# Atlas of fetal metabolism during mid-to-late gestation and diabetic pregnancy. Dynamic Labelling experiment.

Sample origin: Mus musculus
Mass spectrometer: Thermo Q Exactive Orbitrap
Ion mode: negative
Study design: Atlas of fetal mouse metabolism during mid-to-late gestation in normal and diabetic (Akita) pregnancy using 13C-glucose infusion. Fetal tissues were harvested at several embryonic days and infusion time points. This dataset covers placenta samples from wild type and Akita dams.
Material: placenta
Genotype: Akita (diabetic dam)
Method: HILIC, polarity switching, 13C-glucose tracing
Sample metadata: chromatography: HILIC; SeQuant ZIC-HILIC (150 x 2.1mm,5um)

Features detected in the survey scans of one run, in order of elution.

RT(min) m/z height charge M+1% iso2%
11.47 386.8450 7.4e3 - - -
11.52 259.0213 9.2e4 - - -
11.52 360.9690 8.0e4 - - -
11.52 168.9892 4.8e4 - - -
11.52 382.9510 3.5e4 - - -
11.52 237.0980 1.5e4 - - -
11.52 322.8834 9.6e3 - - -
11.58 310.8762 7.1e4 - - -
11.58 343.8947 2.3e4 - - -
11.58 320.8733 9.0e3 - - -
11.58 329.8946 7.6e3 - - -
11.58 124.9898 7.2e3 - - -
11.58 230.9348 6.6e3 - - -
11.63 206.9485 9.5e4 - - -
11.63 277.9234 5.5e4 - - -
11.63 171.9588 3.7e4 - - -
11.63 319.8976 1.7e4 - - -
11.63 178.0528 7.7e3 - - -
11.63 210.0789 7.6e3 - - -
11.69 350.8686 4.2e4 - - -
11.69 144.9738 3.7e4 - - -
11.69 96.9867 1.6e4 - - -
11.69 368.8816 1.1e4 - - -
11.69 262.9181 9.7e3 - - -
11.69 99.0073 8.6e3 - - -
11.69 125.0592 8.1e3 - - -
11.75 400.8662 7.2e4 - - -
11.75 128.0701 5.9e4 - - -
11.75 187.1436 5.4e4 - - -
11.75 268.9232 5.2e4 - - -
11.75 298.9122 4.4e4 - - -
11.75 132.9218 3.3e4 - - -
11.75 416.8402 3.1e4 - - -
11.75 460.8452 1.8e4 - - -
11.75 380.8605 1.8e4 - - -
11.75 282.9097 1.8e4 - - -
11.75 393.9549 1.4e4 - - -
11.75 145.9819 1.0e4 - - -
11.75 98.9504 8.6e3 - - -
11.75 362.8764 8.3e3 - - -
11.75 172.1407 8.1e3 - - -
11.75 172.9274 7.9e3 - - -
11.75 292.1906 7.0e3 - - -
11.80 294.9023 1.4e5 - - -
11.80 312.9128 6.1e4 - - -
11.80 156.9535 3.7e4 - - -
11.80 483.9449 1.9e4 - - -
11.80 440.8580 1.9e4 - - -
11.80 359.8897 1.3e4 - - -
11.80 298.8945 1.1e4 - - -
11.80 523.9370 1.1e4 - - -
11.80 413.9576 9.3e3 - - -
11.80 300.9019 9.0e3 - - -
11.80 222.9252 8.5e3 - - -
11.80 144.0650 7.3e3 - - -
11.86 334.8946 1.3e5 - - -
11.86 320.8942 5.5e4 - - -
11.86 377.9810 5.1e4 - - -
11.86 417.9735 3.3e4 - - -
11.86 258.9022 2.4e4 - - -
11.86 194.9131 1.7e4 - - -
11.86 321.0100 1.6e4 - - -
11.86 177.0766 1.1e4 - - -
11.86 589.9085 1.1e4 - - -
11.86 218.9094 1.0e4 - - -
11.86 359.8694 9.8e3 - - -
11.86 227.1639 7.0e3 - - -
11.92 229.9338 1.1e4 - - -
11.92 197.9016 1.1e4 - - -
11.92 328.8890 7.9e3 - - -
11.92 478.8074 7.3e3 - - -
11.92 116.0238 6.0e3 - - -
11.97 360.8863 3.2e4 - - -
11.97 178.9324 2.4e4 - - -
11.97 116.9226 1.4e4 - - -
11.97 426.8576 1.4e4 - - -
11.97 156.9194 1.2e4 - - -
11.97 327.9836 1.1e4 - - -
11.97 253.9049 1.1e4 - - -
11.97 343.8694 7.8e3 - - -
12.03 244.9045 9.5e4 - - -
12.03 134.8930 4.2e4 - - -
12.03 386.8450 9.6e3 - - -
12.03 183.1011 9.2e3 - - -
12.03 153.0905 7.7e3 - - -
12.08 165.0177 5.1e4 - - -
12.08 136.8900 1.5e4 - - -
12.08 197.9564 1.4e4 - - -
12.08 136.9348 1.2e4 - - -
12.08 72.9682 9.2e3 - - -
12.08 262.1438 8.7e3 - - -
12.08 154.0493 7.4e3 - - -
12.14 485.1964 9.7e4 1 22 -
12.14 507.1781 1.8e4 - - -
12.14 286.8891 1.3e4 - - -
12.14 279.9054 1.3e4 - - -
12.14 321.8939 1.3e4 - - -
12.14 526.8165 9.8e3 - - -
12.14 274.9239 9.6e3 - - -
12.14 192.1014 7.7e3 - - -
12.14 125.0228 6.8e3 - - -
12.20 345.1262 4.3e4 - - -
12.20 367.1081 2.1e4 - - -
12.20 187.1186 2.0e4 - - -
12.20 116.9325 1.0e4 - - -
12.25 166.0602 2.3e4 - - -
12.25 246.8966 1.3e4 - - -
12.25 109.0279 6.0e3 - - -
12.31 159.1122 1.7e5 1 8 -
12.31 199.1050 1.6e4 - - -
12.31 217.0711 1.3e4 - - -
12.31 361.0025 1.1e4 - - -
12.31 434.8534 1.0e4 - - -
12.37 180.9245 1.3e4 - - -
12.37 269.2111 1.2e4 - - -
12.37 433.9472 1.0e4 - - -
12.37 442.8318 1.0e4 - - -
12.37 178.0528 8.9e3 - - -
12.43 120.9948 1.4e4 - - -
12.43 542.7903 1.3e4 - - -
12.43 256.9137 9.1e3 - - -
12.43 108.0551 7.9e3 - - -
12.43 115.0497 7.2e3 - - -
12.43 211.1325 7.1e3 - - -
12.48 246.0560 1.1e4 - - -
12.48 281.9015 1.0e4 - - -
12.54 276.9309 2.3e4 - - -
12.54 300.9018 8.5e3 - - -
12.60 208.9331 5.1e4 - - -
12.60 286.9108 3.1e4 - - -
12.60 420.8531 2.2e4 - - -
12.60 310.9007 1.6e4 - - -
12.60 288.9078 1.2e4 - - -
12.60 398.8709 1.1e4 - - -
12.60 388.8900 1.1e4 - - -
12.60 342.8719 8.0e3 - - -
12.66 364.0246 1.7e5 - - -
12.66 216.0499 1.6e5 - - -
12.66 386.0064 1.3e5 - - -
12.66 172.0599 7.6e4 - - -
12.66 407.9882 7.3e4 - - -
12.66 110.0232 7.0e4 - - -
12.66 146.0442 4.9e4 - - -
12.66 292.8902 4.0e4 - - -
12.66 194.9384 3.9e4 - - -
12.66 336.8970 3.3e4 - - -
12.66 210.9301 2.7e4 - - -
12.66 122.0342 2.3e4 - - -
12.66 131.0348 1.7e4 - - -
12.66 335.8997 1.0e4 - - -
12.66 132.0287 1.0e4 - - -
12.66 136.0387 9.9e3 - - -
12.66 184.9364 9.1e3 - - -
12.66 151.0497 8.5e3 - - -
12.66 193.0249 7.6e3 - - -
12.72 520.8083 1.1e4 - - -
12.72 482.8235 1.0e4 - - -
12.77 146.0707 9.7e3 - - -
12.77 392.8327 8.4e3 - - -
12.77 250.0354 8.1e3 - - -
12.83 208.0964 7.5e3 - - -
12.83 150.0292 7.4e3 - - -
12.88 203.0554 4.3e4 - - -
12.88 210.0844 3.0e4 - - -
12.88 234.9201 2.7e4 - - -
12.88 205.0525 1.2e4 - - -
12.88 610.9194 1.2e4 - - -
12.88 259.9195 1.1e4 - - -
12.88 140.9847 8.9e3 - - -
12.94 357.0251 1.8e5 1 9 -
12.94 115.9191 7.9e4 - - -
12.94 251.0612 6.0e4 - - -
12.94 459.1404 5.9e4 - - -
12.94 143.0810 5.1e4 - - -
12.94 198.9528 5.1e4 - - -
12.94 287.0378 4.5e4 - - -
12.94 145.1026 4.1e4 - - -
12.94 327.0300 4.0e4 - - -
12.94 356.1844 3.8e4 - - -
12.94 145.0905 3.6e4 - - -
12.94 412.9913 3.3e4 - - -
12.94 565.1040 3.0e4 - - -
12.94 488.9806 2.6e4 - - -
12.94 482.9710 2.2e4 - - -
12.94 205.0759 2.2e4 - - -
12.94 457.0181 2.1e4 - - -
12.94 631.0757 1.9e4 - - -
12.94 480.0962 1.9e4 - - -
12.94 263.0793 1.9e4 - - -
12.94 267.0353 1.8e4 - - -
12.94 433.1424 1.7e4 - - -
12.94 393.0017 1.7e4 - - -
12.94 381.2013 1.5e4 - - -
12.94 145.0887 1.5e4 - - -
12.94 301.0643 1.3e4 - - -
12.94 604.9110 1.3e4 - - -
12.94 340.0463 1.2e4 - - -
12.94 546.0676 1.2e4 - - -
12.94 135.0282 1.2e4 - - -
12.94 165.0628 1.2e4 - - -
12.94 255.0386 9.2e3 - - -
12.99 291.0538 1.8e5 1 9 -
12.99 397.0173 8.3e4 1 10 -
12.99 265.0559 7.0e4 - - -
12.99 229.0791 6.3e4 - - -
12.99 525.1117 5.2e4 - - -
12.99 372.9989 5.0e4 - - -
12.99 419.1481 4.9e4 - - -
12.99 230.0744 4.7e4 - - -
12.99 223.0865 4.6e4 - - -
12.99 146.0938 4.4e4 - - -
12.99 181.0577 4.3e4 - - -
12.99 269.0719 4.2e4 - - -
12.99 300.0540 4.1e4 - - -
12.99 307.0276 4.1e4 - - -
12.99 353.1764 3.9e4 - - -
12.99 440.1039 3.7e4 - - -
12.99 144.0439 3.1e4 - - -
12.99 141.0654 2.9e4 - - -
12.99 334.1402 2.9e4 - - -
12.99 374.1325 2.8e4 - - -
12.99 199.0684 2.7e4 - - -
12.99 329.1582 2.6e4 - - -
12.99 406.0177 2.4e4 - - -
12.99 448.9883 2.4e4 - - -
12.99 225.0819 1.9e4 - - -
12.99 321.0584 1.8e4 - - -
12.99 455.1248 1.8e4 - - -
12.99 174.9605 1.7e4 - - -
12.99 582.9301 1.5e4 - - -
12.99 341.0563 1.3e4 - - -
12.99 379.0409 1.3e4 - - -
12.99 427.0065 1.2e4 - - -
12.99 510.9612 1.1e4 - - -
12.99 262.1438 1.1e4 - - -
12.99 163.0471 1.1e4 - - -
12.99 263.0670 9.9e3 - - -
12.99 110.0708 9.9e3 - - -
12.99 389.0219 9.5e3 - - -
12.99 386.1804 9.0e3 - - -
12.99 671.0683 9.0e3 - - -
12.99 221.1170 8.5e3 - - -
12.99 97.0279 8.4e3 - - -
12.99 200.1722 8.3e3 - - -
12.99 242.1748 7.2e3 - - -
13.05 462.9892 5.6e4 - - -
13.05 337.1843 3.4e4 - - -
13.05 257.9235 1.7e4 - - -
13.05 504.9529 1.5e4 - - -
13.05 432.9939 1.4e4 - - -
13.05 235.1802 9.9e3 - - -
13.05 584.9261 9.2e3 - - -
13.11 194.0896 5.6e4 - - -
13.11 126.0544 3.2e4 - - -
13.11 502.9815 2.4e4 - - -
13.11 478.9628 2.0e4 - - -
13.11 131.0347 1.5e4 - - -
13.11 568.9520 1.4e4 - - -
13.11 518.9550 1.1e4 - - -
13.11 588.9394 8.8e3 - - -
13.11 145.0856 8.0e3 - - -
13.11 105.9344 6.9e3 - - -
13.16 172.9486 9.2e3 - - -
13.16 274.9240 8.4e3 - - -
13.16 156.1014 8.0e3 - - -
13.16 116.0782 7.7e3 - - -
13.21 238.9278 9.9e3 - - -
13.21 206.9099 9.1e3 - - -
13.21 253.9050 8.6e3 - - -
13.21 335.8999 6.8e3 - - -
13.27 156.9502 1.7e4 - - -
13.27 297.9158 1.3e4 - - -
13.27 321.8938 1.0e4 - - -
13.27 105.0541 1.0e4 - - -
13.27 220.8858 8.8e3 - - -
13.27 326.8503 8.4e3 - - -
13.33 370.8705 1.1e4 - - -
13.33 293.8898 7.9e3 - - -
13.33 262.9183 7.3e3 - - -
13.38 392.8329 1.0e4 - - -
13.38 442.8315 9.3e3 - - -
13.38 347.9861 7.8e3 - - -
13.44 233.9228 4.0e4 - - -
13.44 339.1981 2.8e4 - - -
13.49 173.9559 1.3e5 - - -
13.49 155.9453 9.2e4 - - -
13.49 174.9531 8.1e4 - - -
13.49 341.1902 5.1e4 - - -
13.49 294.1777 1.5e4 - - -
13.49 271.2269 6.9e3 - - -
13.55 369.1962 1.1e5 1 15 -
13.55 341.0414 7.1e4 - - -
13.55 407.0131 6.1e4 - - -
13.55 156.9426 5.8e4 - - -
13.55 391.1782 3.8e4 - - -
13.55 293.0622 3.5e4 - - -
13.55 317.0231 3.3e4 - - -
13.55 384.1906 3.2e4 - - -
13.55 385.0313 2.8e4 - - -
13.55 447.0055 2.8e4 - - -
13.55 413.1601 2.5e4 - - -
13.55 284.0705 2.5e4 - - -
13.55 211.0589 2.4e4 - - -
13.55 512.9765 1.9e4 - - -
13.55 384.1282 1.8e4 - - -
13.55 236.1039 1.6e4 - - -
13.55 357.0154 1.6e4 - - -
13.55 422.9871 1.6e4 - - -
13.55 407.0470 1.3e4 - - -
13.55 367.0205 1.2e4 - - -
13.55 485.0240 1.1e4 - - -
13.55 260.1280 1.1e4 - - -
13.55 476.9943 1.0e4 - - -
13.55 227.1640 8.2e3 - - -
13.60 235.0775 1.8e5 1 7 -
13.60 301.0493 1.7e5 1 8 -
13.60 156.0762 1.2e5 - - -
13.60 174.1002 4.8e4 - - -
13.60 279.0674 3.1e4 - - -
13.60 145.0504 2.6e4 - - -
13.60 362.1463 2.5e4 - - -
13.60 337.0256 2.4e4 - - -
13.60 231.0616 2.4e4 - - -
13.60 315.0438 2.2e4 - - -
13.60 251.0515 1.6e4 - - -
13.60 257.0854 1.3e4 - - -
13.60 424.1205 1.3e4 - - -
13.60 251.0929 1.2e4 - - -
13.60 377.0181 1.1e4 - - -
13.60 221.0805 1.0e4 - - -
13.60 284.0230 9.6e3 - - -
13.60 281.1494 9.1e3 - - -
13.60 144.0650 8.7e3 - - -
13.60 72.9682 7.6e3 - - -
13.66 305.2141 1.1e4 - - -
13.66 132.0781 9.2e3 - - -
13.66 516.9867 8.4e3 - - -
13.66 191.0558 7.3e3 - - -
13.66 129.9987 7.0e3 - - -
13.66 158.0807 6.9e3 - - -
13.71 127.0385 9.2e3 - - -
13.71 216.0875 7.9e3 - - -
13.77 220.9348 4.6e4 - - -
13.77 221.1533 1.6e4 - - -
13.77 137.0228 9.4e3 - - -
13.77 506.8296 9.0e3 - - -
13.77 192.1014 8.8e3 - - -
13.77 238.8995 7.6e3 - - -
13.77 300.9021 7.0e3 - - -
13.82 144.9738 4.9e4 - - -
13.82 209.0892 2.2e4 - - -
13.82 166.0454 1.6e4 - - -
13.82 440.8582 1.6e4 - - -
13.82 222.9254 1.3e4 - - -
13.82 253.9049 1.1e4 - - -
13.82 262.9182 1.1e4 - - -
13.82 253.0850 9.9e3 - - -
13.82 139.9365 9.7e3 - - -
13.82 293.8975 9.6e3 - - -
13.82 286.8891 9.5e3 - - -
13.82 145.0602 9.2e3 - - -
13.88 184.9659 3.3e4 - - -
13.88 343.8948 1.5e4 - - -
13.88 210.0793 1.4e4 - - -
13.88 134.8930 1.3e4 - - -
13.88 370.8700 9.3e3 - - -
13.88 96.9911 8.8e3 - - -
13.88 156.1014 8.2e3 - - -
13.88 297.2421 7.8e3 - - -
13.94 400.8662 4.9e4 - - -
13.94 416.8407 2.1e4 3 51 -
13.94 246.0559 1.8e4 - - -
13.94 166.9558 1.6e4 - - -
13.94 246.8966 1.2e4 - - -
13.94 183.1011 1.1e4 - - -
13.94 236.9201 1.0e4 - - -
13.94 272.9206 1.0e4 - - -
13.94 180.9246 9.8e3 - - -
13.94 220.9171 8.6e3 - - -
13.99 281.9015 8.4e3 - - -
13.99 322.8835 7.4e3 - - -
13.99 97.0279 7.1e3 - - -
13.99 171.9988 5.9e3 - - -
14.05 137.9389 5.7e4 - - -
14.05 219.9385 1.4e4 - - -
14.05 426.8573 1.1e4 - - -
14.05 280.8810 8.5e3 - - -
14.05 326.8500 8.3e3 - - -
14.05 292.1906 7.8e3 - - -
14.05 299.2578 6.9e3 - - -
14.05 178.0527 6.7e3 - - -
14.05 135.0799 6.5e3 - - -
14.10 359.8899 1.0e4 - - -
14.10 216.9205 8.2e3 - - -
14.10 127.0133 7.3e3 - - -
14.16 286.9107 2.2e4 - - -
14.16 229.9339 1.0e4 - - -
14.16 288.9077 9.8e3 - - -
14.22 208.9332 4.4e4 - - -
14.22 210.9301 1.7e4 - - -
